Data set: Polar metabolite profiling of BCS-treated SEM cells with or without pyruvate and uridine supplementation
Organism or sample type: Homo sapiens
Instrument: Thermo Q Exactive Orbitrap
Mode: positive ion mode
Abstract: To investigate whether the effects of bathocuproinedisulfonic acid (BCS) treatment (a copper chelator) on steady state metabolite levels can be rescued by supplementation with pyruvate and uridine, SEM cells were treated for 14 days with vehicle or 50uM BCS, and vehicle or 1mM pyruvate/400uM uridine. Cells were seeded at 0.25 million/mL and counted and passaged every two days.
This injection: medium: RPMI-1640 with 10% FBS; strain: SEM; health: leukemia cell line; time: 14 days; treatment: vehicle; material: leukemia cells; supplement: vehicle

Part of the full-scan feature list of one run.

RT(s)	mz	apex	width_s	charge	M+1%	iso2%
304	198.087	8.1e4	48	-	-	-
304	217.139	8.0e4	20	-	-	-
304	122.005	6.7e4	38	-	-	-
304	128.107	5.5e4	23	-	-	-
304	394.350	4.0e4	25	-	-	-
306	231.097	2.2e5	23	-	-	-
306	178.117	1.2e5	18	-	-	-
306	131.049	1.1e5	20	-	-	-
306	562.054	9.0e4	22	-	-	-
306	792.943	7.3e4	26	-	-	-
306	758.211	6.9e4	67	-	-	-
306	220.112	5.9e4	29	-	-	-
306	90.055	5.9e4	9	-	-	-
306	71.085	5.0e4	102	-	-	-
306	141.065	4.6e4	70	-	-	-
306	237.195	3.8e4	16	-	-	-
307	121.084	2.8e5	23	-	-	-
307	114.072	6.6e4	18	-	-	-
307	91.054	6.4e4	20	-	-	-
307	190.086	5.3e4	19	-	-	-
307	174.106	5.1e4	25	-	-	-
309	140.079	2.1e5	16	-	-	-
309	572.081	2.0e5	19	-	-	-
309	413.917	4.4e4	19	-	-	-
309	186.075	4.0e4	26	-	-	-
310	111.081	3.8e5	28	-	-	-
310	83.060	2.0e5	6	-	-	-
310	610.977	4.7e4	10	-	-	-
310	200.037	4.6e4	32	-	-	-
310	232.081	4.6e4	28	-	-	-
312	202.071	2.0e5	19	-	-	-
312	158.089	1.9e5	19	-	-	-
312	185.091	1.8e5	22	-	-	-
312	176.122	1.2e5	16	-	-	-
312	118.065	1.2e5	25	-	-	-
312	315.121	1.1e5	16	-	-	-
312	199.116	8.3e4	23	-	-	-
312	492.983	6.9e4	53	-	-	-
312	403.002	5.8e4	50	-	-	-
312	202.180	5.2e4	28	-	-	-
312	98.077	4.7e4	25	-	-	-
312	144.174	4.4e4	16	-	-	-
312	285.205	4.4e4	15	-	-	-
312	211.132	4.4e4	13	-	-	-
313	149.059	4.0e5	15	-	-	-
313	393.287	1.3e5	13	-	-	-
313	169.084	9.6e4	22	-	-	-
313	332.148	6.7e4	51	-	-	-
313	132.065	6.1e4	28	-	-	-
313	152.107	5.2e4	26	-	-	-
313	252.996	4.9e4	7	-	-	-
313	239.065	4.9e4	6	-	-	-
313	124.021	4.7e4	16	-	-	-
313	294.226	4.1e4	20	-	-	-
313	77.038	3.9e4	13	-	-	-
314	155.081	4.8e4	23	-	-	-
314	290.268	4.5e4	16	-	-	-
316	155.056	7.6e4	23	-	-	-
316	177.054	4.6e4	66	-	-	-
316	283.174	3.9e4	15	-	-	-
316	377.164	3.8e4	32	-	-	-
317	83.060	1.7e5	25	-	-	-
317	200.175	7.3e4	9	-	-	-
317	115.050	4.4e4	26	-	-	-
319	434.331	7.0e4	41	-	-	-
319	149.063	3.8e4	28	-	-	-
320	380.982	6.0e4	108	-	-	-
320	253.179	4.5e4	123	-	-	-
320	240.142	4.0e4	18	-	-	-
320	156.138	3.8e4	7	-	-	-
322	123.080	1.2e5	23	-	-	-
322	165.995	6.2e4	89	-	-	-
322	293.174	4.7e4	45	-	-	-
322	142.086	4.4e4	42	-	-	-
322	320.044	4.2e4	45	-	-	-
322	154.049	3.9e4	25	-	-	-
323	413.966	4.8e5	61	-	-	-
323	173.091	3.3e5	19	-	-	-
323	418.006	2.8e5	63	-	-	-
323	413.958	2.3e5	69	-	-	-
323	116.143	6.5e4	16	-	-	-
325	414.977	2.1e5	69	-	-	-
325	414.230	1.9e5	23	-	-	-
325	90.218	6.2e4	75	-	-	-
325	98.984	5.9e4	116	-	-	-
325	144.065	4.5e4	18	-	-	-
325	327.076	4.3e4	25	-	-	-
326	302.988	7.9e4	56	-	-	-
326	304.247	5.7e4	105	-	-	-
326	313.174	5.2e4	18	-	-	-
326	151.008	5.2e4	15	-	-	-
326	235.153	5.0e4	25	-	-	-
326	328.009	4.3e4	26	-	-	-
328	393.288	6.0e4	16	-	-	-
328	250.091	3.9e4	18	-	-	-
329	111.055	1.0e5	20	-	-	-
331	203.102	7.3e4	13	-	-	-
331	96.044	4.6e4	45	-	-	-
331	125.096	4.5e4	23	-	-	-
331	312.113	4.3e4	18	-	-	-
332	332.998	5.2e4	26	-	-	-
332	124.021	4.3e4	10	-	-	-
333	413.778	1.9e5	32	-	-	-
333	414.072	7.4e4	23	-	-	-
335	128.045	1.2e5	23	-	-	-
335	144.101	9.4e4	22	-	-	-
335	362.971	7.5e4	61	-	-	-
335	403.302	6.5e4	60	-	-	-
335	610.977	6.1e4	18	-	-	-
335	90.218	5.7e4	26	-	-	-
335	189.195	4.9e4	7	-	-	-
335	252.188	4.7e4	20	-	-	-
335	152.070	4.0e4	15	-	-	-
335	127.075	3.9e4	12	-	-	-
335	214.032	3.9e4	13	-	-	-
336	182.190	7.5e4	22	-	-	-
336	163.071	7.3e4	13	-	-	-
338	414.048	2.4e5	37	-	-	-
338	413.950	1.6e5	45	-	-	-
338	814.966	9.3e4	39	-	-	-
338	428.019	6.4e4	31	-	-	-
338	684.194	5.6e4	37	-	-	-
338	279.179	5.2e4	19	-	-	-
338	71.085	5.1e4	48	-	-	-
338	103.999	3.9e4	20	-	-	-
339	417.995	2.7e5	76	-	-	-
339	192.086	1.0e5	38	-	-	-
339	778.963	6.3e4	34	-	-	-
339	164.143	4.6e4	32	-	-	-
339	356.278	4.4e4	23	-	-	-
341	414.026	5.5e5	18	1	29	-
341	610.177	9.0e4	35	-	-	-
342	185.117	5.6e4	29	-	-	-
344	396.977	3.3e5	35	-	-	-
344	103.500	2.4e5	85	-	-	-
344	413.784	2.1e5	63	-	-	-
344	89.995	1.8e5	53	-	-	-
344	103.750	7.0e4	32	-	-	-
344	459.973	6.8e4	48	-	-	-
344	127.050	5.9e4	10	-	-	-
344	392.981	5.7e4	79	-	-	-
344	180.145	5.5e4	15	-	-	-
344	123.116	4.7e4	13	-	-	-
344	90.219	3.8e4	12	-	-	-
345	89.996	5.6e5	53	-	-	-
345	90.108	1.8e5	37	-	-	-
345	413.773	1.4e5	10	-	-	-
345	198.087	9.5e4	16	-	-	-
345	173.164	8.4e4	19	-	-	-
345	581.007	7.2e4	76	-	-	-
345	207.159	5.7e4	60	-	-	-
345	398.008	5.3e4	9	-	-	-
347	528.073	5.1e5	15	1	25	-
347	535.089	3.4e5	18	1	25	-
347	398.974	1.8e5	10	-	-	-
347	160.042	1.4e5	7	-	-	-
347	442.035	1.1e5	56	-	-	-
347	511.136	9.2e4	7	-	-	-
347	124.021	6.4e4	18	-	-	-
347	760.951	6.0e4	6	-	-	-
348	309.125	4.7e5	7	-	-	-
348	394.014	3.8e5	12	-	-	-
348	403.003	2.5e5	9	-	-	-
348	382.999	2.4e5	61	-	-	-
348	141.065	2.0e5	9	-	-	-
348	275.087	1.9e5	19	-	-	-
348	155.056	9.2e4	7	-	-	-
348	132.096	8.9e4	12	-	-	-
348	303.043	8.7e4	16	-	-	-
348	171.076	8.7e4	9	-	-	-
348	320.998	8.1e4	20	-	-	-
348	329.060	7.5e4	6	-	-	-
348	91.054	7.3e4	61	-	-	-
348	188.091	5.7e4	10	-	-	-
348	155.081	5.3e4	10	-	-	-
350	631.797	2.7e5	9	-	-	-
350	431.091	2.7e5	10	-	-	-
350	350.001	2.3e5	94	-	-	-
350	209.091	1.9e5	13	-	-	-
350	438.058	1.4e5	10	-	-	-
350	346.977	1.3e5	12	-	-	-
350	672.825	1.1e5	7	-	-	-
351	352.017	5.0e5	23	1	15	8
351	215.054	4.2e5	12	-	-	-
351	348.992	2.9e5	12	-	-	-
351	153.042	2.8e5	42	-	-	-
351	271.037	2.7e5	10	-	-	-
351	128.058	2.0e5	13	-	-	-
351	140.016	1.0e5	22	-	-	-
351	338.017	8.9e4	32	-	-	-
351	363.025	8.2e4	16	-	-	-
351	526.021	7.3e4	6	-	-	-
351	192.065	6.2e4	9	-	-	-
351	98.984	6.1e4	26	-	-	-
351	197.044	4.6e4	7	-	-	-
352	252.086	6.8e4	12	-	-	-
352	406.013	6.4e4	6	-	-	-
352	126.053	6.3e4	15	-	-	-
352	111.091	5.3e4	25	-	-	-
352	289.054	5.0e4	12	-	-	-
